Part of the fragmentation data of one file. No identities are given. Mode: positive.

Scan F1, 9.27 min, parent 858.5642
| mz | Relative |
| :-: | :-: |
| 130.9270 | 8 |
| 184.0730 | 100 |
| 357.8398 | 8 |
| 684.5518 | 11 |
| 760.5800 | 17 |

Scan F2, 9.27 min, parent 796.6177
| mz | Relative |
| :-: | :-: |
| 184.0728 | 100 |
| 796.6169 | 5 |

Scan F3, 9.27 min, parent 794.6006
| mz | Relative |
| :-: | :-: |
| 184.0728 | 100 |
| 605.5493 | 25 |
| 609.5613 | 4 |
| 653.5438 | 24 |
| 786.5912 | 5 |
| 794.5961 | 3 |

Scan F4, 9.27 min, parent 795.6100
| mz | Relative |
| :-: | :-: |
| 184.0728 | 100 |
| 185.0766 | 8 |
| 606.5550 | 10 |
| 654.5481 | 8 |
| 786.5975 | 5 |
| 787.6002 | 8 |

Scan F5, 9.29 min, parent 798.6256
| mz | Relative |
| :-: | :-: |
| 86.0962 | 3 |
| 184.0727 | 100 |
| 185.0762 | 11 |
| 186.0775 | 5 |
| 213.7721 | 2 |
| 522.6054 | 2 |
| 741.0954 | 2 |

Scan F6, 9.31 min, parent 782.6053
| mz | Relative |
| :-: | :-: |
| 86.0962 | 3 |
| 146.9812 | 8 |
| 184.0728 | 100 |
| 577.5202 | 2 |
| 599.5012 | 10 |
| 723.4872 | 6 |

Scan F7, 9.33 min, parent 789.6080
| mz | Relative |
| :-: | :-: |
| 184.0728 | 100 |
| 185.0763 | 32 |
| 186.0773 | 26 |
| 187.0807 | 3 |
| 789.6090 | 9 |

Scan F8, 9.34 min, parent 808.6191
| mz | Relative |
| :-: | :-: |
| 56.9327 | 2 |
| 66.0294 | 3 |
| 86.0961 | 13 |
| 146.9811 | 33 |
| 184.0728 | 100 |
| 235.7870 | 3 |
| 325.3214 | 4 |
| 603.5318 | 5 |
| 625.5140 | 28 |
| 679.9809 | 4 |
| 732.7399 | 4 |
| 749.5107 | 16 |

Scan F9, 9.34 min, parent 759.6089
| mz | Relative |
| :-: | :-: |
| 184.0728 | 100 |
| 185.0765 | 11 |
| 759.6047 | 3 |

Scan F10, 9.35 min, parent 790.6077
| mz | Relative |
| :-: | :-: |
| 71.0856 | 2 |
| 95.0855 | 2 |
| 97.1011 | 3 |
| 184.0728 | 11 |
| 185.0765 | 3 |
| 186.0771 | 4 |
| 265.2521 | 4 |
| 339.2878 | 2 |
| 352.2845 | 3 |
| 605.5488 | 100 |

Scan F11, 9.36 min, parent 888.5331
| mz | Relative |
| :-: | :-: |
| 69.9404 | 17 |
| 184.0726 | 17 |
| 249.2978 | 18 |
| 385.7182 | 21 |
| 576.4047 | 20 |
| 605.5480 | 100 |

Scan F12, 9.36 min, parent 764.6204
| mz | Relative |
| :-: | :-: |
| 56.0654 | 5 |
| 78.0248 | 4 |
| 184.0730 | 100 |
| 185.0758 | 8 |
| 296.9200 | 5 |
| 300.0176 | 5 |
| 356.9435 | 4 |
| 387.2863 | 16 |
| 447.0424 | 5 |
| 540.3976 | 5 |
| 714.6546 | 6 |
| 764.6117 | 15 |

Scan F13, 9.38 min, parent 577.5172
| mz | Relative |
| :-: | :-: |
| 58.8554 | 81 |
| 60.5780 | 82 |
| 62.7606 | 82 |
| 97.9984 | 90 |
| 290.7866 | 100 |

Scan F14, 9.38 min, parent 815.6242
| mz | Relative |
| :-: | :-: |
| 87.9085 | 9 |
| 132.8959 | 10 |
| 184.0731 | 100 |
| 185.0763 | 28 |
| 186.0770 | 14 |
| 343.7675 | 10 |
| 401.0994 | 10 |
| 620.0104 | 10 |
| 772.8339 | 11 |
| 815.6254 | 11 |

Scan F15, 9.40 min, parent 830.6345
| mz | Relative |
| :-: | :-: |
| 57.8493 | 10 |
| 58.1178 | 10 |
| 58.2529 | 10 |
| 63.8390 | 10 |
| 70.3511 | 15 |
| 79.2872 | 11 |
| 91.2946 | 18 |
| 184.0728 | 100 |
| 213.8220 | 13 |

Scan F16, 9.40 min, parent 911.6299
| mz | Relative |
| :-: | :-: |
| 74.9566 | 19 |
| 94.0046 | 21 |
| 193.0094 | 24 |
| 375.7484 | 26 |
| 632.5654 | 34 |
| 633.5740 | 67 |
| 634.5737 | 100 |

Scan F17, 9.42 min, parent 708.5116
| mz | Relative |
| :-: | :-: |
| 70.9808 | 21 |
| 82.9237 | 22 |
| 84.0927 | 23 |
| 122.1363 | 21 |
| 187.1664 | 23 |
| 218.9426 | 37 |
| 257.9153 | 30 |
| 280.8395 | 24 |
| 471.7579 | 26 |
| 551.3254 | 57 |
| 607.3850 | 100 |
| 663.4461 | 83 |

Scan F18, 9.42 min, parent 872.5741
| mz | Relative |
| :-: | :-: |
| 89.0231 | 10 |
| 99.8734 | 11 |
| 110.9527 | 12 |
| 184.0726 | 100 |
| 208.1850 | 11 |
| 239.1365 | 12 |
| 489.5390 | 13 |
| 565.4062 | 14 |
| 729.1812 | 13 |

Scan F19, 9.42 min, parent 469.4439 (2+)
| mz | Relative |
| :-: | :-: |
| 66.2234 | 18 |
| 76.5315 | 18 |
| 85.4381 | 18 |
| 85.7348 | 19 |
| 91.2927 | 31 |
| 192.7020 | 22 |
| 268.2997 | 46 |
| 293.0283 | 21 |
| 315.9299 | 26 |
| 326.2943 | 41 |
| 341.3493 | 100 |
| 397.4139 | 22 |
| 469.4394 | 32 |
| 505.7274 | 23 |
| 555.1508 | 25 |
| 596.3131 | 21 |
| 610.8906 | 26 |

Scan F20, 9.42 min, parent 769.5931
| mz | Relative |
| :-: | :-: |
| 67.0542 | 2 |
| 71.0855 | 2 |
| 81.0698 | 2 |
| 91.0542 | 2 |
| 95.0854 | 4 |
| 97.1010 | 2 |
| 119.0851 | 2 |
| 184.0728 | 16 |
| 203.1789 | 4 |
| 204.1835 | 2 |
| 341.3036 | 24 |
| 342.3072 | 20 |
| 627.5346 | 7 |
| 628.5359 | 100 |

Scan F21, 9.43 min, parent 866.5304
| mz | Relative |
| :-: | :-: |
| 190.9623 | 6 |
| 250.1473 | 6 |
| 259.3107 | 6 |
| 341.2655 | 7 |
| 341.3022 | 29 |
| 627.5325 | 100 |
| 707.6254 | 7 |
| 784.1509 | 7 |

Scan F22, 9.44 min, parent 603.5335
| mz | Relative |
| :-: | :-: |
| 50.0720 | 63 |
| 56.0597 | 72 |
| 78.0296 | 70 |
| 282.9840 | 77 |
| 283.0671 | 94 |
| 331.1184 | 93 |
| 464.2506 | 100 |
| 542.7843 | 94 |
| 549.7772 | 99 |

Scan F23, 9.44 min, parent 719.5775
| mz | Relative |
| :-: | :-: |
| 184.0729 | 100 |
| 185.0765 | 14 |
| 578.5210 | 25 |
| 719.5757 | 8 |

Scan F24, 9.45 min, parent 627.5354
| mz | Relative |
| :-: | :-: |
| 56.9340 | 50 |
| 140.0414 | 56 |
| 161.9522 | 59 |
| 241.7456 | 76 |
| 341.3499 | 100 |
| 512.2725 | 85 |
| 585.1874 | 75 |

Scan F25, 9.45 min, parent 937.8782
| mz | Relative |
| :-: | :-: |
| 341.3517 | 100 |
| 511.7964 | 44 |
| 651.5776 | 50 |
| 657.4851 | 44 |
| 787.0333 | 46 |
| 787.1971 | 49 |

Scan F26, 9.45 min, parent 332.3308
| mz | Relative |
| :-: | :-: |
| 91.0533 | 6 |
| 115.9348 | 6 |
| 149.0589 | 32 |
| 211.1590 | 7 |
| 228.0681 | 6 |
| 310.0522 | 7 |
| 332.3299 | 100 |

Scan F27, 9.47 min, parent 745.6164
| mz | Relative |
| :-: | :-: |
| 184.0728 | 25 |
| 265.2513 | 3 |
| 266.2547 | 3 |
| 603.5327 | 7 |
| 604.5365 | 100 |

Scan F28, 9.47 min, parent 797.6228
| mz | Relative |
| :-: | :-: |
| 65.9657 | 2 |
| 86.0960 | 3 |
| 134.1355 | 3 |
| 146.9814 | 4 |
| 160.9386 | 2 |
| 184.0728 | 100 |
| 185.0764 | 10 |
| 282.1017 | 3 |
| 343.9133 | 3 |
| 375.9681 | 3 |
| 595.4442 | 3 |
| 614.7082 | 3 |
| 715.9961 | 3 |
| 797.6127 | 5 |

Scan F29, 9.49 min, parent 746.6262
| mz | Relative |
| :-: | :-: |
| 109.1009 | 2 |
| 184.0728 | 96 |
| 185.0761 | 13 |
| 186.0769 | 3 |
| 265.2516 | 3 |
| 266.2560 | 5 |
| 603.5319 | 10 |
| 604.5358 | 11 |
| 605.5396 | 100 |
| 605.6426 | 2 |

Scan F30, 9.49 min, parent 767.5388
| mz | Relative |
| :-: | :-: |
| 65.9369 | 24 |
| 164.0077 | 100 |
| 383.1199 | 32 |
| 604.5358 | 43 |
| 626.5120 | 55 |
| 767.5387 | 70 |

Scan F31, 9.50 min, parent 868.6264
| mz | Relative |
| :-: | :-: |
| 71.0855 | 18 |
| 105.0199 | 9 |
| 149.1706 | 9 |
| 219.9815 | 11 |
| 263.1020 | 9 |
| 299.0760 | 8 |
| 369.3647 | 9 |
| 591.5701 | 100 |

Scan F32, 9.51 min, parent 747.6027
| mz | Relative |
| :-: | :-: |
| 70.9426 | 2 |
| 119.8468 | 2 |
| 184.0729 | 100 |
| 185.0764 | 28 |
| 186.0771 | 15 |
| 198.0018 | 2 |
| 327.3730 | 2 |
| 372.4492 | 3 |
| 604.5325 | 9 |
| 605.5403 | 6 |
| 606.5429 | 33 |
| 735.0209 | 3 |
| 747.5978 | 8 |

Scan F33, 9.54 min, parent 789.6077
| mz | Relative |
| :-: | :-: |
| 72.9453 | 4 |
| 88.9232 | 5 |
| 176.0589 | 5 |
| 184.0728 | 100 |
| 185.0772 | 26 |
| 186.0773 | 15 |
| 294.9436 | 6 |
| 301.9222 | 6 |
| 574.8123 | 7 |
| 784.6138 | 6 |

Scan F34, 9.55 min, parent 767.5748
| mz | Relative |
| :-: | :-: |
| 86.0962 | 22 |
| 116.0917 | 18 |
| 146.9813 | 35 |
| 223.9468 | 16 |
| 232.8455 | 17 |
| 243.2368 | 17 |
| 296.8607 | 18 |
| 399.8255 | 19 |
| 493.2236 | 18 |
| 533.2850 | 21 |
| 708.4963 | 100 |
| 767.5698 | 89 |

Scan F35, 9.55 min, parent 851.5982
| mz | Relative |
| :-: | :-: |
| 155.9422 | 48 |
| 184.0723 | 66 |
| 382.3427 | 48 |
| 392.7433 | 53 |
| 413.7122 | 46 |
| 591.5704 | 100 |
| 613.9889 | 56 |
| 778.3122 | 50 |

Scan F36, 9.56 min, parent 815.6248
| mz | Relative |
| :-: | :-: |
| 147.1575 | 6 |
| 184.0729 | 100 |
| 185.0764 | 25 |
| 186.0771 | 22 |
| 366.0225 | 7 |
| 387.4422 | 8 |
| 443.5332 | 8 |
| 456.7065 | 7 |
| 489.4422 | 7 |
| 647.5499 | 10 |
| 813.9208 | 7 |
| 815.6207 | 13 |

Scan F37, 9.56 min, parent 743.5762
| mz | Relative |
| :-: | :-: |
| 86.0961 | 27 |
| 146.9815 | 14 |
| 184.0726 | 100 |
| 301.2772 | 14 |
| 364.6514 | 12 |
| 538.5206 | 17 |
| 684.4968 | 80 |
| 705.2693 | 16 |
| 743.5688 | 45 |

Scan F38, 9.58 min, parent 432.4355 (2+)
| mz | Relative |
| :-: | :-: |
| 72.0643 | 13 |
| 91.2956 | 21 |
| 94.7820 | 14 |
| 104.8393 | 13 |
| 107.2741 | 19 |
| 117.6362 | 15 |
| 135.5635 | 17 |
| 137.2174 | 17 |
| 168.8435 | 15 |
| 189.2303 | 16 |
| 295.9284 | 17 |
| 380.9909 | 16 |
| 391.3571 | 20 |
| 398.9494 | 17 |
| 423.4295 | 22 |
| 432.4388 | 100 |
| 469.1376 | 19 |
| 499.0464 | 17 |

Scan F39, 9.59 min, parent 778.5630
| mz | Relative |
| :-: | :-: |
| 67.0541 | 4 |
| 86.8637 | 4 |
| 138.0924 | 4 |
| 184.0727 | 100 |
| 185.0763 | 20 |
| 186.0778 | 17 |
| 280.7353 | 5 |
| 322.7045 | 5 |
| 385.2708 | 8 |
| 386.2753 | 24 |
| 387.2771 | 17 |
| 393.2928 | 10 |
| 720.5848 | 15 |
| 763.6943 | 5 |

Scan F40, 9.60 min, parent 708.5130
| mz | Relative |
| :-: | :-: |
| 70.0974 | 29 |
| 118.9342 | 26 |
| 120.9656 | 27 |
| 126.8331 | 26 |
| 179.0700 | 36 |
| 218.9427 | 37 |
| 551.3282 | 60 |
| 607.3873 | 69 |
| 663.4485 | 100 |

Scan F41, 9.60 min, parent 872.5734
| mz | Relative |
| :-: | :-: |
| 111.8953 | 7 |
| 125.1546 | 7 |
| 137.8352 | 8 |
| 173.0986 | 7 |
| 184.0731 | 100 |
| 356.0345 | 8 |
| 365.1913 | 7 |
| 378.9100 | 8 |
| 774.5914 | 16 |
| 846.6395 | 9 |

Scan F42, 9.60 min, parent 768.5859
| mz | Relative |
| :-: | :-: |
| 57.0700 | 4 |
| 67.0544 | 3 |
| 71.0858 | 3 |
| 86.0965 | 5 |
| 95.0855 | 6 |
| 119.0848 | 4 |
| 146.9815 | 5 |
| 184.0733 | 14 |
| 203.1793 | 7 |
| 330.2776 | 4 |
| 341.3033 | 35 |
| 368.4449 | 3 |
| 563.5370 | 5 |
| 611.4857 | 3 |
| 614.1029 | 3 |
| 627.5330 | 100 |
| 709.5144 | 24 |
| 768.5800 | 17 |

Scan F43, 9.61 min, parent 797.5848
| mz | Relative |
| :-: | :-: |
| 86.0961 | 2 |
| 184.0728 | 100 |
| 185.0764 | 11 |
| 738.5047 | 2 |

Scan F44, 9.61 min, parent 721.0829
| mz | Relative |
| :-: | :-: |
| 184.0728 | 100 |
| 185.0764 | 8 |

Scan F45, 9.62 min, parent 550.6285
| mz | Relative |
| :-: | :-: |
| 50.1115 | 5 |
| 58.1153 | 5 |
| 66.8599 | 6 |
| 71.5045 | 7 |
| 74.2995 | 6 |
| 74.5452 | 5 |
| 76.3875 | 5 |
| 139.8311 | 6 |
| 178.6867 | 7 |
| 264.6813 | 7 |
| 354.7455 | 8 |
| 550.6271 | 100 |

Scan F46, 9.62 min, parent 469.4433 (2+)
| mz | Relative |
| :-: | :-: |
| 91.2927 | 41 |
| 122.1352 | 22 |
| 188.9497 | 21 |
| 225.3978 | 23 |
| 268.2993 | 21 |
| 292.7682 | 27 |
| 307.2895 | 22 |
| 326.2908 | 29 |
| 341.3509 | 100 |
| 342.1694 | 21 |
| 352.1697 | 21 |
| 392.5700 | 22 |
| 397.3012 | 22 |
| 482.8641 | 21 |
| 483.6528 | 21 |
| 504.4521 | 21 |
| 562.7182 | 25 |
| 565.1877 | 20 |

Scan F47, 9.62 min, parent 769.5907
| mz | Relative |
| :-: | :-: |
| 59.9462 | 6 |
| 86.0962 | 12 |
| 146.9814 | 12 |
| 184.0729 | 44 |
| 341.3032 | 11 |
| 342.3051 | 17 |
| 363.1021 | 9 |
| 392.1101 | 8 |
| 419.3991 | 9 |
| 492.8232 | 10 |
| 564.5412 | 21 |
| 628.5357 | 100 |
| 710.5116 | 26 |
| 769.5884 | 36 |

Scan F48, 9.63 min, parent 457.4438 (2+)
| mz | Relative |
| :-: | :-: |
| 72.6764 | 31 |
| 73.2940 | 30 |
| 80.7542 | 25 |
| 82.7205 | 29 |
| 126.1558 | 30 |
| 142.3004 | 37 |
| 143.3266 | 33 |
| 163.3356 | 31 |
| 189.3584 | 33 |
| 314.2918 | 40 |
| 314.7962 | 37 |
| 341.3516 | 100 |
| 360.2873 | 33 |
| 386.7773 | 36 |
| 388.3727 | 36 |
| 396.7326 | 37 |
| 457.4411 | 41 |
| 877.1117 | 32 |

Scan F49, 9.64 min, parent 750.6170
| mz | Relative |
| :-: | :-: |
| 140.9745 | 8 |
| 156.0327 | 7 |
| 174.1445 | 10 |
| 178.8749 | 7 |
| 184.0728 | 100 |
| 185.0768 | 36 |
| 186.0768 | 42 |
| 187.0804 | 9 |
| 368.2811 | 9 |
| 401.8013 | 7 |
| 448.3061 | 8 |
| 458.4041 | 7 |

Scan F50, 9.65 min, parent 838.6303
| mz | Relative |
| :-: | :-: |
| 124.3097 | 2 |
| 184.0728 | 100 |
| 315.3489 | 2 |
| 838.6235 | 6 |

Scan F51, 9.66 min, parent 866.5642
| mz | Relative |
| :-: | :-: |
| 131.9001 | 24 |
| 153.0320 | 22 |
| 153.8709 | 24 |
| 489.3397 | 31 |
| 552.8135 | 29 |
| 627.6263 | 30 |
| 709.5128 | 88 |
| 768.5793 | 100 |
| 793.5936 | 29 |

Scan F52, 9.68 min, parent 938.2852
| mz | Relative |
| :-: | :-: |
| 237.0779 | 33 |
| 267.8743 | 29 |
| 355.0686 | 100 |
| 359.0291 | 47 |
| 371.0954 | 28 |
| 373.9300 | 33 |
| 402.8650 | 39 |
| 429.0875 | 58 |
| 590.1035 | 34 |
| 611.8539 | 37 |
| 667.1151 | 35 |
| 764.9225 | 34 |
| 781.9827 | 41 |

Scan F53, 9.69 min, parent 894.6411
| mz | Relative |
| :-: | :-: |
| 294.7901 | 28 |
| 298.7611 | 31 |
| 336.7889 | 32 |
| 392.3994 | 28 |
| 478.0315 | 31 |
| 500.7232 | 31 |
| 617.5837 | 100 |

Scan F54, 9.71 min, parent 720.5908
| mz | Relative |
| :-: | :-: |
| 184.0729 | 100 |
| 720.5872 | 7 |

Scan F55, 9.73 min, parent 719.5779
| mz | Relative |
| :-: | :-: |
| 61.9250 | 4 |
| 68.0112 | 6 |
| 184.0728 | 100 |
| 185.0760 | 15 |
| 196.7920 | 6 |
| 273.9250 | 5 |
| 578.5233 | 8 |
| 719.5713 | 7 |

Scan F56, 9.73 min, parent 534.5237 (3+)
| mz | Relative |
| :-: | :-: |
| 120.6659 | 5 |
| 142.9476 | 55 |
| 166.9500 | 8 |
| 187.6870 | 7 |
| 189.5293 | 8 |
| 239.3835 | 10 |
| 240.9237 | 100 |
| 250.2522 | 45 |
| 516.5133 | 36 |

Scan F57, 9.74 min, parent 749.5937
| mz | Relative |
| :-: | :-: |
| 184.0728 | 100 |
| 185.0764 | 36 |
| 186.0772 | 27 |
| 187.0803 | 3 |
| 313.2729 | 29 |
| 314.2759 | 25 |
| 551.4991 | 5 |
| 552.5053 | 20 |

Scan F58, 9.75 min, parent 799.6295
| mz | Relative |
| :-: | :-: |
| 98.0060 | 5 |
| 184.0727 | 100 |
| 185.0767 | 26 |
| 186.0778 | 23 |
| 799.6232 | 7 |

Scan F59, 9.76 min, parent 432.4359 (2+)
| mz | Relative |
| :-: | :-: |
| 61.1230 | 15 |
| 82.8313 | 15 |
| 109.1750 | 15 |
| 112.2683 | 16 |
| 116.0441 | 15 |
| 130.5275 | 16 |
| 185.0708 | 16 |
| 198.7931 | 17 |
| 202.4556 | 17 |
| 226.1882 | 17 |
| 226.5742 | 18 |
| 268.2974 | 20 |
| 305.8154 | 17 |
| 341.3505 | 20 |
| 432.4341 | 100 |
| 436.6013 | 23 |
| 438.6458 | 17 |
| 853.4795 | 17 |

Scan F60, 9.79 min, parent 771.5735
| mz | Relative |
| :-: | :-: |
| 184.0728 | 100 |
| 185.0766 | 12 |
| 630.5527 | 12 |

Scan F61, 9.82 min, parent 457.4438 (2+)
| mz | Relative |
| :-: | :-: |
| 70.9347 | 10 |
| 81.0696 | 12 |
| 91.2926 | 12 |
| 101.8562 | 11 |
| 184.3355 | 13 |
| 211.9655 | 14 |
| 234.7299 | 15 |
| 264.2646 | 16 |
| 268.2997 | 22 |
| 280.4782 | 14 |
| 314.2925 | 26 |
| 314.7953 | 19 |
| 341.3513 | 100 |
| 360.2906 | 19 |
| 457.4410 | 84 |
| 750.1907 | 18 |

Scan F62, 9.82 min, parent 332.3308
| mz | Relative |
| :-: | :-: |
| 91.0540 | 6 |
| 126.0350 | 4 |
| 149.0595 | 32 |
| 215.1425 | 5 |
| 263.9048 | 5 |
| 332.3302 | 100 |

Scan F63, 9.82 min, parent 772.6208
| mz | Relative |
| :-: | :-: |
| 184.0729 | 100 |
| 772.6183 | 6 |

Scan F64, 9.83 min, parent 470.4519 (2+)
| mz | Relative |
| :-: | :-: |
| 66.9973 | 18 |
| 84.8416 | 20 |
| 91.2903 | 23 |
| 91.2957 | 27 |
| 117.2888 | 22 |
| 159.5970 | 22 |
| 174.1528 | 22 |
| 210.2968 | 25 |
| 268.3020 | 25 |
| 281.3202 | 25 |
| 327.2991 | 38 |
| 341.3505 | 100 |
| 541.9878 | 27 |

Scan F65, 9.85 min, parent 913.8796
| mz | Relative |
| :-: | :-: |
| 89.9496 | 27 |
| 128.0126 | 34 |
| 218.9008 | 33 |
| 307.6887 | 33 |
| 341.3509 | 100 |
| 379.2698 | 36 |
| 627.5757 | 49 |
| 634.5672 | 36 |
| 636.5740 | 47 |
| 648.3731 | 39 |
| 672.2781 | 32 |
| 792.4193 | 35 |

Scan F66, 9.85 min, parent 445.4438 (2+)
| mz | Relative |
| :-: | :-: |
| 62.3944 | 10 |
| 68.1388 | 11 |
| 91.2950 | 12 |
| 97.6452 | 11 |
| 109.2628 | 10 |
| 115.3998 | 12 |
| 207.5413 | 14 |
| 341.3517 | 26 |
| 445.4445 | 100 |
| 701.2017 | 14 |
| 873.9401 | 14 |

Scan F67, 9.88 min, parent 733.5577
| mz | Relative |
| :-: | :-: |
| 184.0728 | 88 |
| 185.0763 | 14 |
| 203.9627 | 3 |
| 348.1541 | 3 |
| 391.3089 | 3 |
| 499.2384 | 3 |
| 505.3719 | 3 |
| 525.1851 | 4 |
| 591.5323 | 6 |
| 592.5359 | 100 |
| 705.1405 | 3 |

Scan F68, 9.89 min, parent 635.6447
| mz | Relative |
| :-: | :-: |
| 56.0588 | 5 |
| 90.0394 | 7 |
| 208.9041 | 7 |
| 246.1757 | 7 |
| 397.9730 | 7 |
| 479.3141 | 10 |
| 635.6419 | 100 |

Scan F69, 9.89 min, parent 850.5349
| mz | Relative |
| :-: | :-: |
| 163.8873 | 22 |
| 184.0730 | 25 |
| 221.2159 | 18 |
| 296.7287 | 22 |
| 350.3323 | 21 |
| 353.8500 | 22 |
| 361.2727 | 100 |
| 377.1276 | 22 |
| 383.9219 | 20 |
| 392.2909 | 51 |
| 656.4866 | 26 |

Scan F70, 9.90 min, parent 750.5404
| mz | Relative |
| :-: | :-: |
| 60.9152 | 25 |
| 78.9044 | 29 |
| 91.8954 | 29 |
| 164.0084 | 91 |
| 174.8885 | 32 |
| 184.0722 | 41 |
| 252.1009 | 39 |
| 393.4568 | 34 |
| 427.1162 | 36 |
| 489.2864 | 40 |
| 707.4933 | 63 |
| 750.5336 | 100 |

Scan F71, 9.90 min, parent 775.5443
| mz | Relative |
| :-: | :-: |
| 164.0074 | 3 |
| 184.0728 | 100 |
| 185.0768 | 17 |
| 186.0773 | 11 |
| 314.2794 | 3 |
| 578.5212 | 3 |
| 732.4967 | 5 |

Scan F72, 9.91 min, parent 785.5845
| mz | Relative |
| :-: | :-: |
| 146.9812 | 2 |
| 184.0728 | 100 |

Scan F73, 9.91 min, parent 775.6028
| mz | Relative |
| :-: | :-: |
| 54.0041 | 3 |
| 91.0727 | 4 |
| 178.9404 | 3 |
| 184.0727 | 100 |
| 185.0769 | 19 |
| 186.0778 | 9 |
| 235.8773 | 3 |
| 634.5107 | 5 |
| 708.2089 | 4 |
| 732.5016 | 5 |
| 749.3135 | 5 |
| 775.6142 | 8 |

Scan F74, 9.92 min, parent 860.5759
| mz | Relative |
| :-: | :-: |
| 65.0754 | 5 |
| 77.0028 | 6 |
| 137.8240 | 7 |
| 184.0729 | 100 |
| 223.8204 | 8 |
| 230.7579 | 6 |
| 327.3550 | 7 |
| 762.5891 | 18 |

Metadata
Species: Homo sapiens
Acquired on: Thermo Q Exactive Orbitrap
Preparation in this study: Monophasic extraction of cell plates with butanol-methanol 1:1; reversed-phase Acquity CSH C18 (100 x 2.1 mm, 1.7 um) on Q Exactive Orbitrap, positive mode.
Sample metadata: extract: butanol-methanol 1:1; material: prostate cancer cells; strain: CWR22res; genotype: THEM6 overexpression; chromatography: Reversed phase; Acquity CSH C18 (100 x 2.1mm, 1.7um)
Dataset: THEM6-mediated lipid remodelling sustains stress resistance in cancer (Part 3)
Accession: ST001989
